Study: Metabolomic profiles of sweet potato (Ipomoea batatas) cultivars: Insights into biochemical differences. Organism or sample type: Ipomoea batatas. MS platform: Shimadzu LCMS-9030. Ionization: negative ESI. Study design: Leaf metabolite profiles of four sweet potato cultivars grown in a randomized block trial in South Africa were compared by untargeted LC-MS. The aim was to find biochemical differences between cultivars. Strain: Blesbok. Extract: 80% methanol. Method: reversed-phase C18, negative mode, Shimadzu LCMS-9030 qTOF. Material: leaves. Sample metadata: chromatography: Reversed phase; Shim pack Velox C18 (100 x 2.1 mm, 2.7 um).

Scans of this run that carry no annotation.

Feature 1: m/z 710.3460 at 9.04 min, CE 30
280.235 100
350.274 91
518.298 55
193.051 51
194.053 43
279.228 43
349.273 30
279.237 29

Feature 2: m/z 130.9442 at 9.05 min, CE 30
100.934 100

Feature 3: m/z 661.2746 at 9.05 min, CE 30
433.237 100
661.278 91
152.995 83
255.230 65
171.007 59

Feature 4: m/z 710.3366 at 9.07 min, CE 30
279.231 100
349.278 99
350.276 65
193.051 63
280.234 45

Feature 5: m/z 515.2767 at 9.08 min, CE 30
347.259 100
279.234 23
191.057 23
173.044 16

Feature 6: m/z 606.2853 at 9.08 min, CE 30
505.221 100
520.245 65
519.241 30
504.221 21
606.281 11

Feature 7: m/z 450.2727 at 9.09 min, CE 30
282.253 100

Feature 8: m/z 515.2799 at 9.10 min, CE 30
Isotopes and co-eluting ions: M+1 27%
347.259 100
191.054 22
179.035 15

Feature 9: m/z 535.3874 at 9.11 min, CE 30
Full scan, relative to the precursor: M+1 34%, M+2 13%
270.853 100

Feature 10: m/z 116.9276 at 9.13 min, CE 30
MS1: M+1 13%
100.927 100

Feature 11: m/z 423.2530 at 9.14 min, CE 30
255.233 100

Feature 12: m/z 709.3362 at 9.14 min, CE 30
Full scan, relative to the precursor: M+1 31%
279.233 100
349.275 68
193.050 44
517.296 28
347.258 21
277.215 21

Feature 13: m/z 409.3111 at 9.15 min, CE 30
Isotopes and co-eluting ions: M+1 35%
409.311 100

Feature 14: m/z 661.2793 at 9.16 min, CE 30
171.006 100
152.996 73
433.239 72
661.277 68

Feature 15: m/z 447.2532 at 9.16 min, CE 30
279.233 100

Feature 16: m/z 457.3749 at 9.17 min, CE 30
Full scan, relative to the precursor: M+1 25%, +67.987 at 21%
385.316 100
457.372 29
117.034 22
313.257 14
367.307 9
302.715 4

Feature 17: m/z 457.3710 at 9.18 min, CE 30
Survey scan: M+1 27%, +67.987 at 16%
385.314 100
457.373 31
313.258 29
117.034 23
161.023 8
331.261 5

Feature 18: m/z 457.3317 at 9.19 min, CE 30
385.314 100
457.334 50
117.034 33
313.259 22
367.307 12
189.092 7

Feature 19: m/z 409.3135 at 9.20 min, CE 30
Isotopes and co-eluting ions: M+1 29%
409.312 100

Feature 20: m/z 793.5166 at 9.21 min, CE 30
793.518 100
668.974 8
778.988 8

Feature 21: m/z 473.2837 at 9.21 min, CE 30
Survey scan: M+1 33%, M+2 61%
473.284 100
267.113 3

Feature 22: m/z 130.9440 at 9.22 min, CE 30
100.933 100

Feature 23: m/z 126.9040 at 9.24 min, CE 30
126.905 100

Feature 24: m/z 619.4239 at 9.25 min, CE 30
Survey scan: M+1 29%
259.447 100

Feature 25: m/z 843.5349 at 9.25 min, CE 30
843.526 100

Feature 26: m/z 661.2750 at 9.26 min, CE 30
152.995 100
171.005 79
661.274 41

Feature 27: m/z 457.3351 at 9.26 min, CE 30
385.315 100
457.336 29
117.034 19
313.257 12
295.246 7

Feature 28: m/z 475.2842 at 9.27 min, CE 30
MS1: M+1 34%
307.265 100

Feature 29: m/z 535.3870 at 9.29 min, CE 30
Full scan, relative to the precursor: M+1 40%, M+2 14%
489.383 100

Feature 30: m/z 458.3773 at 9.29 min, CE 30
386.319 100
458.376 45
385.316 36

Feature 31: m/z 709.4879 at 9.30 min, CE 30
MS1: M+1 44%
279.232 100
349.274 20
278.222 16
709.478 9

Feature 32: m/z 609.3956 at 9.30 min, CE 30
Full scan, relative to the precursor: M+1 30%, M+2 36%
409.828 100

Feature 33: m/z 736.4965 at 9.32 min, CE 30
279.232 100
736.497 51
277.216 49

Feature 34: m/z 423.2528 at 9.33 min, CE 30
255.233 100

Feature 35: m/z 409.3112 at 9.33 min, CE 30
409.312 100

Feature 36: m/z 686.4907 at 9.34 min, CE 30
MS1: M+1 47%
280.237 100
255.231 48
279.236 46
229.845 12

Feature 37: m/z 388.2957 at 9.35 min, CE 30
388.295 100
145.029 34
180.793 18

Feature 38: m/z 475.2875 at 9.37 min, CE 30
307.265 100
120.780 10
343.916 7

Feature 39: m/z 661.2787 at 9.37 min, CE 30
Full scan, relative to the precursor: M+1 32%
152.996 100
433.236 65
171.006 47
255.237 24

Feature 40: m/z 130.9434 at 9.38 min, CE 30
100.933 100
